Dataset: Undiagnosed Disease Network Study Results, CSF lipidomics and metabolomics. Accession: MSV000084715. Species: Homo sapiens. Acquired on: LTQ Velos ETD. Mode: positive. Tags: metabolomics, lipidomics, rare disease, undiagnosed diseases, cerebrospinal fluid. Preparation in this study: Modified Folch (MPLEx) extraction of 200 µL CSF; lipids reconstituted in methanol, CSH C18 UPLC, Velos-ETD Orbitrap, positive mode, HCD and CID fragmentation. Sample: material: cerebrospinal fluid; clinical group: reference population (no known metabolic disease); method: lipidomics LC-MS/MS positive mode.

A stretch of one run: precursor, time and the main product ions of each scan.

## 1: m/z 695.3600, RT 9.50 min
strong (>30%): 184.0372 677.4218
medium (5-30%): 185.1630 607.2919 609.8458 635.3788 637.3737 651.3460 659.0433 676.7366

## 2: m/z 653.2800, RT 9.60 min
strong (>30%): 541.1588 597.2217 653.2836
medium (5-30%): 329.0981 409.0646
weak (<5%): 385.1605

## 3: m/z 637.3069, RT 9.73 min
strong (>30%): 525.1810 581.2440 637.3060
medium (5-30%): 337.0249 393.0873
weak (<5%): 133.0862 449.1494 469.1182

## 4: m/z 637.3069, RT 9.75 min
strong (>30%): 581.2319
medium (5-30%): 628.9993
weak (<5%): 525.3156

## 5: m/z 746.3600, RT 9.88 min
strong (>30%): 631.2371 632.2410 687.3002 688.3033 689.2990
medium (5-30%): 133.0864 177.1123 387.1501 575.1769 633.2357

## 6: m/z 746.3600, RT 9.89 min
strong (>30%): 687.4252 688.3526
medium (5-30%): 689.3230
weak (<5%): 728.6057

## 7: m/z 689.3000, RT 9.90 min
strong (>30%): 389.1474 577.1722 633.2355
medium (5-30%): 200.9897 333.0844 388.1536 521.1091 576.1779 632.2407 689.2990

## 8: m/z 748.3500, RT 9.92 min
strong (>30%): 389.1451 577.1732 633.2366 634.2372 689.2986 690.3000
medium (5-30%): 133.0863 576.1772 578.1746 632.2410

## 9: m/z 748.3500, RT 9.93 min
strong (>30%): 689.2911
medium (5-30%): 688.3304 690.2869
weak (<5%): 687.3299 738.9946

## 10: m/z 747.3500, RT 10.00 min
strong (>30%): 688.3287 689.3660
medium (5-30%): 687.3287
weak (<5%): 729.4135 730.3438

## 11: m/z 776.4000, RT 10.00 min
strong (>30%): 689.3815
medium (5-30%): 673.2785 687.5656 688.5385 716.5267 718.4794 759.7181
weak (<5%): 606.5204 633.0466 758.1702

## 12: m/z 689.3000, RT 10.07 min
strong (>30%): 389.1475 577.1723 633.2357
medium (5-30%): 200.9897 333.0844 388.1535 521.1096 576.1774 632.2408 689.2993

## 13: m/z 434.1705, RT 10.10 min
strong (>30%): 385.1624 417.0420
medium (5-30%): 237.1004
weak (<5%): 384.2076 415.6728

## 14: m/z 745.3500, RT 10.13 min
strong (>30%): 687.2643 727.5099 728.5759
medium (5-30%): 685.3749
weak (<5%): 477.4002 615.3320 684.5253 689.3250 701.2845 709.6964

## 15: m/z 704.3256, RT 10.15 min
strong (>30%): 133.0862 184.0736
medium (5-30%): 102.0676 117.0910 175.0952 177.1123 185.0767 282.8481 521.4168 659.5069

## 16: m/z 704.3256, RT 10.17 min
strong (>30%): 687.2776 695.3017
medium (5-30%): 569.5248 619.0835 644.3712 645.4304 668.8793 686.3549 695.9933
weak (<5%): 183.9878

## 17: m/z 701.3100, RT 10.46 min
strong (>30%): 387.1506 589.1906 617.2215 645.2530 701.3162
medium (5-30%): 198.9930 331.0873 561.1592 673.2844
weak (<5%): 505.0959

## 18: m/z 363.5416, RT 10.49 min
strong (>30%): 90.1264 116.0524 155.0880 204.9354 274.1360 317.1304

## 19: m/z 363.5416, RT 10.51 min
strong (>30%): 99.1221 195.1526 247.1204 303.2315 305.2195 307.1771 319.0271 327.2453
medium (5-30%): 149.1159 257.2854

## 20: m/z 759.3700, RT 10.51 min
strong (>30%): 645.2529 701.3151
medium (5-30%): 184.0735 219.1734 248.3106 387.1497 494.9320 589.1904 617.2249 673.2855

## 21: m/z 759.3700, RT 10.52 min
strong (>30%): 701.2864
medium (5-30%): 699.1503 741.5592
weak (<5%): 691.3959 702.0719 703.3558 740.8536 742.4239

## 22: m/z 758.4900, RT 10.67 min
strong (>30%): 505.2194 699.9327
medium (5-30%): 374.1721 503.2062 698.7960 701.0443 702.5393 739.7036 740.5408 741.5795

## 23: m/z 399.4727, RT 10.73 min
strong (>30%): 115.0727 213.0552
medium (5-30%): 199.0737 267.1213
weak (<5%): 112.9532 128.0204 191.9092 263.2701 274.9872 311.2965

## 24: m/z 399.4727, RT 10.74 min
strong (>30%): 299.1516 311.2923 358.4409
medium (5-30%): 115.0284 199.1087 300.1977 353.4023 376.4074 381.2289 382.2919

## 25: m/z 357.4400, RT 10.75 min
strong (>30%): 283.1085 297.2079 339.2603
medium (5-30%): 197.1054 225.0224 255.1734 269.2447 311.2617 321.1893 340.2993

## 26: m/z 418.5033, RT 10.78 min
strong (>30%): 376.4570
medium (5-30%): 116.0532 172.1160 357.4408 377.4604
weak (<5%): 358.3346 375.4506

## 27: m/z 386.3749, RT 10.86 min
strong (>30%): 368.1599 369.1812
medium (5-30%): 255.1409 323.0836 326.1771 327.2283 328.3387 331.1762 341.2383 351.2342

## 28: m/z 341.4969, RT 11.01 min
strong (>30%): 208.9791 281.1748 323.2191
medium (5-30%): 181.1301 223.1127 253.1059 267.2273 285.1790 295.2003 299.1654

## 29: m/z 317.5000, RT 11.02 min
strong (>30%): 150.1459 205.0746 257.1227 299.2123
medium (5-30%): 116.9399 147.1827 152.1761 233.0191 259.2152 286.8994

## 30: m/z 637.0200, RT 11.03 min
strong (>30%): 329.2439 330.2468 525.1805 581.2430
medium (5-30%): 393.0867 469.1186
weak (<5%): 170.0023 332.9245 337.0267 469.9259
